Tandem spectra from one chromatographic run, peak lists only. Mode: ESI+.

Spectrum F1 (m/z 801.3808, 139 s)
383.1717 [999]
291.1204 [927]
341.1599 [481]
194.0978 [469]
323.1482 [393]
162.0687 [352]
177.0696 [314]
254.1234 [276]
351.1443 [274]
384.1773 [238]

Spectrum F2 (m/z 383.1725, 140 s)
138.0663 [999]
162.0688 [960]
177.0695 [631]
194.0974 [416]
145.0406 [241]
245.1117 [208]
217.0785 [203]
291.1205 [201]
273.1089 [190]
228.0849 [164]

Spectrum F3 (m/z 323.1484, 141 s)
221.1474 [999]
177.0694 [326]
138.0652 [177]
222.1506 [137]
162.0672 [128]
149.0723 [105]
145.0403 [101]
280.2234 [94]
95.0320 [69]
127.0849 [61]

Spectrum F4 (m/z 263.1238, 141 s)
120.0539 [999]
116.0434 [260]
103.0255 [125]
121.0565 [75]
70.0325 [58]

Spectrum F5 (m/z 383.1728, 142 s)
162.0689 [999]
138.0663 [949]
177.0695 [525]
194.0968 [380]
145.0411 [205]
217.0789 [203]
291.1216 [169]
245.1108 [150]
121.0385 [148]
106.0372 [137]

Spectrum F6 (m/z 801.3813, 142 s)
401.1837 [999]
369.1563 [921]
383.1725 [413]
272.1347 [238]
402.1870 [230]
162.0689 [230]
222.0947 [228]
194.0976 [223]
291.1206 [215]
370.1598 [194]

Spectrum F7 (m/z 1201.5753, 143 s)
401.1844 [999]
402.1877 [220]
369.1570 [115]
383.1731 [73]
272.1350 [50]
403.1897 [42]

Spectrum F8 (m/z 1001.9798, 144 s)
401.1844 [999]
369.1568 [249]
402.1875 [194]
383.1727 [152]
272.1349 [82]
370.1594 [42]
403.1896 [41]

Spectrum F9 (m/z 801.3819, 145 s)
369.1567 [999]
401.1840 [834]
383.1729 [547]
194.0978 [374]
291.1209 [362]
162.0690 [359]
222.0949 [315]
272.1347 [260]
163.0531 [238]
240.1064 [220]

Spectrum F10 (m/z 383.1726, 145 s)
138.0665 [999]
162.0685 [958]
177.0699 [547]
194.0978 [403]
217.0785 [222]
145.0402 [199]
245.1123 [188]
291.1206 [188]
273.1092 [183]
106.0372 [165]

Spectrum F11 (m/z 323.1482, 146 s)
177.0696 [999]
145.0411 [206]
149.0714 [181]
162.0674 [174]
138.0665 [157]
221.1478 [122]
194.0967 [116]
121.0369 [113]
178.0734 [93]
117.0417 [77]

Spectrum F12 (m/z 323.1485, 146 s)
177.0695 [999]
138.0663 [273]
149.0720 [175]
162.0679 [169]
145.0402 [162]
178.0712 [99]
117.0420 [88]
121.0373 [85]
221.1491 [74]
162.0469 [66]

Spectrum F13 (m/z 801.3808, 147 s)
291.1205 [999]
383.1721 [989]
194.0977 [568]
162.0688 [430]
323.1484 [410]
177.0695 [379]
341.1596 [375]
401.1845 [324]
254.1229 [274]
351.1448 [266]

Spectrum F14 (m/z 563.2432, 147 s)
163.0528 [999]
177.0692 [914]
164.0476 [850]
194.0626 [714]
194.0969 [699]
208.0417 [619]
162.0684 [565]
180.0797 [534]
479.1978 [395]
138.0663 [380]

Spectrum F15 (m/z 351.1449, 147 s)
162.0688 [999]
134.0714 [473]
163.0536 [345]
145.0406 [270]
349.1712 [162]
84.0133 [142]
245.1112 [141]
217.0793 [124]
135.0553 [121]
117.0426 [119]

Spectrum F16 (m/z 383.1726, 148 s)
138.0663 [999]
162.0686 [975]
177.0697 [563]
194.0973 [442]
145.0402 [226]
217.0790 [212]
245.1121 [198]
106.0369 [186]
291.1198 [184]
273.1080 [155]

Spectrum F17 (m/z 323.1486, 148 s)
177.0696 [999]
145.0405 [184]
138.0654 [182]
149.0729 [157]
162.0684 [141]
178.0714 [98]
117.0427 [82]
121.0386 [71]
217.0785 [51]
194.0979 [49]

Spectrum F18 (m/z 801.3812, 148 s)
383.1725 [999]
291.1206 [987]
194.0975 [582]
162.0683 [437]
323.1481 [430]
177.0698 [421]
341.1593 [377]
254.1227 [302]
351.1454 [289]
401.1825 [275]

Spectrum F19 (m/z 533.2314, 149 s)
164.0482 [999]
163.0527 [856]
208.0412 [647]
162.0676 [550]
130.0245 [371]
194.0980 [356]
138.0665 [327]
177.0706 [320]
180.0811 [272]
226.0524 [225]

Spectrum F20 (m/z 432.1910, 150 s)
174.0909 [999]
110.0690 [834]
138.0666 [694]
156.0786 [693]
158.0219 [399]
136.0871 [387]
176.0340 [319]
349.1502 [292]
84.0136 [283]
182.0965 [273]

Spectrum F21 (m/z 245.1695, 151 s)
86.0657 [999]
158.0944 [721]
226.1367 [425]
140.0826 [365]
95.0566 [121]
159.0986 [84]
227.1398 [73]
132.0769 [60]
141.0854 [42]
200.1192 [40]

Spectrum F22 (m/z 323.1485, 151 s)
177.0696 [999]
138.0660 [256]
162.0687 [227]
145.0401 [200]
149.0719 [152]
121.0381 [118]
194.0974 [106]
178.0722 [97]
117.0413 [92]
235.0902 [89]

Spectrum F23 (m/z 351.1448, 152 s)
162.0686 [999]
134.0722 [494]
163.0514 [440]
145.0409 [423]
120.0546 [275]
163.0737 [229]
349.0735 [216]
178.9947 [207]
245.1122 [179]
180.0806 [173]

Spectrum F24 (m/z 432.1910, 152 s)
174.0908 [999]
110.0688 [764]
156.0787 [646]
138.0663 [617]
136.0869 [411]
158.0217 [378]
176.0337 [369]
349.1496 [342]
164.0846 [291]
182.0967 [284]

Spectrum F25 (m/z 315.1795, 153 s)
168.1162 [999]
279.1561 [169]
84.0135 [130]
150.1040 [85]
169.1195 [85]
130.0236 [60]
151.0888 [59]
98.0302 [48]
123.0906 [44]

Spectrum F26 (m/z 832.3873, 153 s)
383.1721 [999]
291.1205 [686]
194.0976 [375]
323.1484 [370]
162.0686 [267]
177.0693 [264]
401.1839 [253]
351.1450 [250]
341.1599 [241]
254.1230 [216]

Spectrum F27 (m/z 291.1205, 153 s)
162.0681 [999]
145.0406 [404]
228.0851 [342]
217.0796 [258]
117.0432 [191]
172.0541 [168]
189.0825 [157]
84.0132 [155]
273.1087 [148]
245.1122 [129]

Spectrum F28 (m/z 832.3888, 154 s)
383.1721 [999]
291.1209 [789]
323.1487 [408]
194.0976 [386]
162.0692 [278]
177.0698 [262]
351.1462 [241]
401.1828 [228]
341.1598 [222]
384.1755 [211]

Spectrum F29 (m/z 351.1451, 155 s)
162.0685 [999]
134.0712 [394]
163.0533 [359]
145.0410 [291]
332.1356 [225]
180.0802 [161]
217.0797 [156]
273.1115 [150]
117.0412 [133]
189.0834 [129]

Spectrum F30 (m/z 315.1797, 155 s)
168.1164 [999]
279.1552 [250]
84.0143 [112]
151.0887 [111]
130.0260 [86]
267.1613 [61]
150.1059 [53]
233.1521 [46]
169.1201 [44]
172.1139 [42]

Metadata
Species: Tricholoma inamoenum
Instrument: impact HD
Study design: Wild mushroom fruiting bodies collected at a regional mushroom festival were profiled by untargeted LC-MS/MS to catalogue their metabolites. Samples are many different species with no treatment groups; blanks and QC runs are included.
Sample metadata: setting: wild collected, mushroom festival, rural; material: mushroom fruiting body tissue; extract: methanol
Title: Mount Pisgah Mushrooms 2019 Samples
Keywords: Mushrooms, Mount Pisgah
